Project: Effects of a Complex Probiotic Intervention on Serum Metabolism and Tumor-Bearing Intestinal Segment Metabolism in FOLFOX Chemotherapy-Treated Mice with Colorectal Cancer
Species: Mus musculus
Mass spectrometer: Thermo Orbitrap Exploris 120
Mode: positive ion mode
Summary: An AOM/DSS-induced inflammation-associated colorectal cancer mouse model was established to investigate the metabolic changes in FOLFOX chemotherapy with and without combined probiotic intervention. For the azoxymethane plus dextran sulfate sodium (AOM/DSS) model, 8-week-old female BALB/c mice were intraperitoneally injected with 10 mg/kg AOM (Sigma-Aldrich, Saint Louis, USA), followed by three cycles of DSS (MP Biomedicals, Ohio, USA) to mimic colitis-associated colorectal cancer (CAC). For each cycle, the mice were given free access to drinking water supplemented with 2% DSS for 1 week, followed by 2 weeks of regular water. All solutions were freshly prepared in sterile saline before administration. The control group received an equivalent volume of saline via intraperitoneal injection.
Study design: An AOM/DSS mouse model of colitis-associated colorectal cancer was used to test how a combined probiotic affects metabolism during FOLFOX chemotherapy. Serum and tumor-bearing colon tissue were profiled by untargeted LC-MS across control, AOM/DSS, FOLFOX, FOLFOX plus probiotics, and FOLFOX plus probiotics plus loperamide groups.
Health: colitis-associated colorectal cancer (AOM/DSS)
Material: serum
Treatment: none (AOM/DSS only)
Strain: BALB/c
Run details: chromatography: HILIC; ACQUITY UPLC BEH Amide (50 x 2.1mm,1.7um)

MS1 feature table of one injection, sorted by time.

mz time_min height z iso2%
486.839 3.44 1.4e6 - -
552.810 3.44 1.2e6 - -
176.128 3.44 1.0e6 - -
676.810 3.44 1.0e6 1 -
698.795 3.44 1.0e6 1 -
570.846 3.44 9.4e5 1 -
508.847 3.44 8.3e5 - -
822.792 3.44 6.8e5 1 -
636.793 3.44 6.2e5 1 -
163.110 3.44 6.0e5 - -
782.775 3.44 5.9e5 1 -
906.772 3.44 5.8e5 1 -
658.774 3.44 5.3e5 - -
102.091 3.44 5.2e5 - -
990.758 3.44 4.8e5 - -
738.811 3.44 4.4e5 1 -
632.847 3.44 4.2e5 - -
804.758 3.44 4.2e5 - -
928.753 3.44 4.0e5 - -
800.809 3.44 3.9e5 - -
968.776 3.44 3.5e5 - -
844.775 3.44 3.5e5 - -
592.803 3.44 3.2e5 - -
125.021 3.44 3.1e5 - -
749.802 3.44 2.9e5 - -
1096.721 3.44 2.9e5 - -
548.865 3.44 2.7e5 - -
791.792 3.44 2.6e5 - -
266.097 3.44 2.6e5 - -
895.785 3.44 2.3e5 - -
252.928 3.44 2.2e5 - -
764.739 3.44 2.2e5 - -
385.940 3.44 2.1e5 - -
811.801 3.44 2.1e5 - -
1034.722 3.44 2.0e5 - -
742.757 3.44 2.0e5 - -
769.811 3.44 1.9e5 - -
853.794 3.44 1.9e5 - -
727.820 3.44 1.9e5 - -
833.784 3.44 1.8e5 - -
1001.750 3.44 1.7e5 - -
1043.741 3.44 1.7e5 - -
526.883 3.44 1.7e5 - -
948.766 3.44 1.6e5 - -
904.797 3.44 1.6e5 - -
897.757 3.44 1.5e5 - -
937.777 3.44 1.5e5 - -
855.766 3.44 1.4e5 - -
939.748 3.44 1.4e5 - -
685.830 3.44 1.3e5 - -
531.825 3.44 1.3e5 - -
866.757 3.44 1.2e5 - -
966.799 3.44 1.1e5 - -
1118.704 3.44 1.1e5 - -
907.275 3.44 1.0e5 2 -
507.862 3.44 9.7e4 - -
1050.780 3.44 9.3e4 - -
949.264 3.44 8.9e4 - -
305.157 3.44 8.3e4 - -
396.848 3.44 8.2e4 - -
654.829 3.46 8.7e5 1 -
103.039 3.46 7.1e5 - -
262.981 3.46 5.4e5 - -
118.061 3.46 4.4e5 - -
319.895 3.46 4.2e5 - -
359.888 3.46 3.5e5 - -
358.893 3.46 3.3e5 - -
1052.760 3.46 3.3e5 - -
1074.742 3.46 3.0e5 - -
1012.741 3.46 2.8e5 - -
425.859 3.46 2.7e5 - -
864.787 3.46 2.3e5 - -
875.776 3.46 2.3e5 - -
1136.742 3.46 2.3e5 - -
1158.725 3.46 2.0e5 - -
1054.732 3.46 1.9e5 - -
302.974 3.46 1.9e5 - -
356.856 3.46 1.5e5 - -
736.832 3.46 1.5e5 - -
85.028 3.46 1.5e5 - -
979.768 3.46 1.4e5 - -
1085.732 3.46 1.3e5 - -
694.848 3.46 1.2e5 - -
823.292 3.46 1.1e5 2 -
885.791 3.46 1.1e5 - -
1180.704 3.46 1.1e5 - -
876.274 3.46 1.1e5 - -
160.133 3.46 1.0e5 - -
717.826 3.46 1.0e5 - -
1134.762 3.46 9.8e4 - -
571.816 3.46 9.5e4 - -
509.843 3.46 8.8e4 - -
1002.248 3.46 8.3e4 - -
991.257 3.46 8.1e4 - -
613.827 3.46 7.5e4 - -
1033.247 3.46 6.8e4 - -
887.267 3.46 6.7e4 - -
203.139 3.47 7.6e5 - -
465.852 3.47 1.8e5 - -
290.884 3.47 1.7e5 - -
250.892 3.47 1.2e5 - -
761.792 3.47 1.1e5 - -
685.204 3.47 1.0e5 - -
614.484 3.47 5.6e4 - -
342.191 3.48 2.0e5 - -
198.124 3.49 1.5e5 - -
99.055 3.50 1.2e6 1 -
330.191 3.50 9.1e5 - -
120.102 3.50 7.4e5 - -
85.132 3.50 2.8e5 - -
204.123 3.50 2.7e5 - -
76.076 3.50 2.6e5 - -
180.978 3.50 2.3e5 - -
173.071 3.50 1.2e5 - -
190.097 3.50 9.9e4 - -
125.082 3.50 9.9e4 - -
170.033 3.50 8.6e4 - -
109.076 3.50 7.6e4 - -
158.165 3.50 7.6e4 - -
173.078 3.50 5.6e4 - -
288.075 3.51 1.3e6 - -
310.057 3.51 7.7e5 - -
130.098 3.51 6.6e5 1 -
332.038 3.51 5.2e5 - -
270.064 3.51 3.5e5 - -
344.207 3.51 3.3e5 - -
123.055 3.51 1.0e5 - -
126.022 3.51 9.2e4 - -
153.063 3.51 8.7e4 - -
132.082 3.51 8.5e4 - -
187.108 3.51 8.4e4 - -
173.128 3.51 8.3e4 - -
246.133 3.51 8.3e4 - -
132.070 3.51 7.4e4 - -
129.066 3.53 2.0e6 1 -
175.108 3.53 3.8e5 - -
143.082 3.53 2.6e5 - -
70.065 3.53 2.5e5 - -
197.090 3.53 1.6e5 - -
99.092 3.53 1.5e5 - -
75.055 3.53 1.2e5 - -
71.060 3.53 1.2e5 - -
160.097 3.53 1.2e5 - -
89.071 3.53 7.4e4 - -
141.066 3.53 5.5e4 - -
83.060 3.54 9.3e5 - -
111.055 3.54 3.0e5 - -
365.105 3.54 2.2e5 - -
85.076 3.54 1.5e5 - -
127.098 3.54 1.3e5 - -
259.092 3.54 9.9e4 - -
199.119 3.54 8.4e4 - -
134.081 3.54 8.3e4 - -
157.097 3.54 6.0e4 - -
124.087 3.54 5.7e4 - -
143.118 3.55 8.1e5 1 -
367.143 3.55 3.7e5 - -
156.102 3.55 3.3e5 - -
143.093 3.55 1.8e5 - -
362.217 3.55 1.7e5 - -
255.098 3.55 1.6e5 - -
84.081 3.55 1.2e5 - -
103.050 3.55 7.6e4 - -
256.094 3.57 9.8e5 1 -
190.144 3.57 3.5e5 - -
132.066 3.57 2.9e5 - -
278.076 3.57 2.7e5 - -
250.178 3.57 1.9e5 - -
114.055 3.57 1.9e5 - -
406.132 3.57 1.5e5 - -
429.210 3.57 1.2e5 1 -
197.103 3.57 1.0e5 - -
203.053 3.57 9.9e4 - -
180.102 3.57 7.9e4 - -
316.188 3.57 7.7e4 - -
108.056 3.57 6.8e4 - -
142.086 3.57 5.8e4 - -
96.044 3.57 5.4e4 - -
281.150 3.58 4.5e5 - -
181.028 3.58 1.9e5 - -
158.013 3.58 1.6e5 - -
231.145 3.58 1.0e5 - -
87.055 3.58 9.1e4 - -
155.045 3.58 5.6e4 - -
200.023 3.58 5.3e4 - -
117.066 3.59 1.0e6 1 -
122.076 3.59 6.1e5 - -
121.079 3.59 2.4e5 - -
215.139 3.59 1.3e5 - -
173.103 3.59 9.8e4 - -
194.102 3.59 9.3e4 - -
198.112 3.59 8.8e4 - -
290.269 3.59 7.8e4 - -
165.066 3.59 7.7e4 - -
114.077 3.59 6.3e4 - -
200.103 3.59 5.6e4 - -
160.108 3.61 7.9e5 - -
279.051 3.61 7.8e5 - -
204.003 3.61 3.6e5 - -
224.068 3.61 3.2e5 - -
88.022 3.61 2.3e5 - -
170.025 3.61 1.9e5 - -
120.011 3.61 1.7e5 - -
102.066 3.61 1.7e5 - -
188.082 3.61 1.6e5 - -
74.006 3.61 1.1e5 - -
266.173 3.61 1.0e5 - -
185.999 3.61 8.5e4 - -
338.342 3.61 6.4e4 - -
252.157 3.61 5.9e4 - -
142.035 3.61 5.5e4 - -
330.191 3.62 2.8e6 1 -
112.087 3.62 1.8e6 1 -
104.071 3.62 8.7e5 - -
87.044 3.62 2.4e5 - -
86.060 3.62 2.3e5 - -
95.060 3.62 2.1e5 - -
76.039 3.62 1.0e5 - -
214.112 3.62 6.9e4 - -
280.162 3.62 6.3e4 - -
331.932 3.62 6.3e4 - -
151.062 3.62 5.6e4 - -
93.082 3.63 2.8e6 - -
92.098 3.63 2.3e6 - -
109.102 3.63 1.6e5 - -
73.059 3.63 1.3e5 - -
128.082 3.63 1.3e5 - -
241.155 3.65 2.2e6 1 -
84.044 3.65 1.2e6 - -
174.087 3.65 7.7e5 1 -
231.170 3.65 5.2e5 - -
216.134 3.65 2.6e5 - -
281.150 3.65 2.4e5 - -
189.123 3.65 1.9e5 - -
203.114 3.65 1.7e5 - -
98.071 3.65 1.2e5 - -
217.155 3.65 9.5e4 - -
131.082 3.65 8.8e4 - -
209.128 3.65 8.5e4 - -
196.097 3.65 7.2e4 - -
365.105 3.65 6.1e4 - -
288.253 3.65 5.3e4 - -
283.084 3.66 9.0e5 - -
244.075 3.66 5.9e5 - -
166.053 3.66 4.3e5 - -
261.102 3.66 3.4e5 - -
220.106 3.66 2.9e5 - -
184.133 3.66 2.3e5 - -
299.057 3.66 2.2e5 - -
145.109 3.66 1.9e5 - -
132.113 3.66 1.4e5 - -
115.087 3.66 1.2e5 - -
197.140 3.66 1.1e5 - -
157.061 3.66 8.4e4 - -
145.061 3.66 7.8e4 - -
91.050 3.66 7.5e4 - -
314.160 3.66 7.5e4 - -
289.176 3.66 6.9e4 - -
145.097 3.66 6.4e4 - -
226.180 3.66 5.3e4 - -
120.066 3.67 1.1e6 1 -
171.113 3.67 1.5e5 - -
140.118 3.67 1.4e5 - -
203.150 3.67 1.3e5 - -
166.086 3.67 1.1e5 - -
358.186 3.67 1.1e5 - -
213.065 3.67 6.2e4 - -
257.161 3.67 5.4e4 - -
262.128 3.69 4.3e5 - -
297.144 3.69 2.6e5 - -
122.081 3.69 2.1e5 - -
188.035 3.69 1.3e5 - -
106.086 3.69 1.1e5 - -
318.987 3.69 1.1e5 - -
186.149 3.69 9.4e4 - -
195.123 3.69 8.3e4 - -
139.062 3.69 7.3e4 - -
188.128 3.69 7.0e4 - -
96.056 3.69 5.7e4 - -
358.979 3.69 5.5e4 - -
400.990 3.69 5.5e4 - -
84.044 3.70 2.5e6 1 -
176.128 3.70 1.5e6 1 -
185.032 3.70 7.3e5 1 -
156.077 3.70 6.3e5 1 -
101.071 3.70 6.1e5 - -
151.048 3.70 4.0e5 - -
174.149 3.70 3.5e5 - -
152.032 3.70 3.4e5 - -
148.074 3.70 2.3e5 - -
253.015 3.70 2.3e5 - -
182.081 3.70 1.8e5 - -
430.162 3.70 1.6e5 - -
213.022 3.70 1.5e5 - -
133.097 3.70 1.4e5 - -
288.087 3.70 1.2e5 - -
179.118 3.70 1.1e5 - -
276.196 3.70 1.0e5 - -
379.008 3.70 9.2e4 - -
207.014 3.70 8.9e4 - -
273.043 3.70 8.8e4 - -
137.107 3.70 8.5e4 - -
188.103 3.70 8.2e4 - -
141.077 3.70 7.6e4 - -
163.050 3.70 7.0e4 - -
167.022 3.70 6.9e4 - -
110.071 3.70 6.7e4 - -
203.139 3.70 6.3e4 - -
276.018 3.70 6.3e4 - -
316.175 3.71 2.6e6 1 -
191.040 3.71 1.4e6 1 -
128.071 3.71 4.6e5 - -
359.124 3.71 3.7e5 - -
359.092 3.71 3.6e5 - -
214.107 3.71 2.8e5 - -
375.099 3.71 1.2e5 - -
444.069 3.71 1.1e5 - -
381.073 3.71 1.0e5 - -
229.118 3.71 9.9e4 - -
337.142 3.71 6.9e4 - -
98.975 3.71 6.2e4 - -
213.123 3.71 5.8e4 - -
184.037 3.71 5.3e4 - -
448.143 3.72 2.4e6 1 -
360.201 3.72 8.2e5 - -
132.102 3.72 6.8e5 - -
118.086 3.72 6.2e5 - -
126.055 3.72 2.2e5 - -
188.176 3.72 1.5e5 - -
100.112 3.72 8.1e4 - -
298.064 3.74 1.3e6 - -
140.002 3.74 4.4e5 - -
161.130 3.74 4.2e5 - -
101.060 3.74 3.3e5 - -
464.117 3.74 2.1e5 - -
533.121 3.74 2.0e5 - -
165.051 3.74 1.9e5 - -
70.023 3.74 1.4e5 - -
705.245 3.75 2.3e6 1 -
125.000 3.75 2.1e6 - -
622.172 3.75 2.0e6 1 -
283.110 3.75 1.3e6 - -
261.605 3.75 1.2e6 - -
559.177 3.75 8.4e5 - -
240.099 3.75 7.8e5 - -
619.195 3.75 7.4e5 - -
71.072 3.75 6.5e5 - -
124.997 3.75 6.4e5 - -
403.135 3.75 6.1e5 - -
86.095 3.75 5.2e5 - -
492.669 3.75 5.0e5 - -
86.097 3.75 4.7e5 - -
185.101 3.75 4.6e5 - -
98.985 3.75 4.5e5 - -
385.124 3.75 4.3e5 - -
98.982 3.75 3.8e5 - -
356.078 3.75 3.7e5 - -
273.094 3.75 3.2e5 - -
166.063 3.75 3.2e5 - -
71.073 3.75 2.7e5 - -
198.974 3.75 1.8e5 - -
174.128 3.75 1.3e5 - -
483.186 3.76 2.8e6 - -
404.130 3.76 2.5e6 1 -
530.186 3.76 2.2e6 - -
521.181 3.76 2.0e6 - -
384.065 3.76 1.9e6 1 -
386.120 3.76 1.8e6 1 -
521.142 3.76 1.7e6 1 -
501.197 3.76 1.6e6 - -
539.154 3.76 1.1e6 - -
730.245 3.76 9.3e5 - -
426.112 3.76 6.3e5 - -
383.069 3.76 6.1e5 - -
420.100 3.76 5.0e5 - -
408.643 3.76 4.8e5 - -
344.074 3.76 4.5e5 - -
225.100 3.76 3.6e5 - -
318.077 3.76 2.9e5 - -
227.081 3.76 2.9e5 - -
684.203 3.76 2.7e5 - -
673.220 3.76 2.7e5 - -
368.109 3.76 1.8e5 - -
686.204 3.76 1.8e5 - -
236.993 3.76 1.7e5 - -
526.432 3.76 1.4e5 - -
584.472 3.76 1.3e5 - -
297.069 3.77 1.7e6 - -
473.142 3.77 9.5e5 - -
189.123 3.77 9.3e5 - -
432.222 3.77 8.9e5 - -
509.164 3.77 4.4e5 - -
590.146 3.77 4.1e5 - -
440.061 3.77 4.0e5 - -
360.124 3.77 3.1e5 - -
244.095 3.77 2.8e5 - -
217.155 3.77 1.5e5 - -
205.086 3.77 1.3e5 - -
266.076 3.78 1.2e6 - -
188.992 3.78 7.8e5 - -
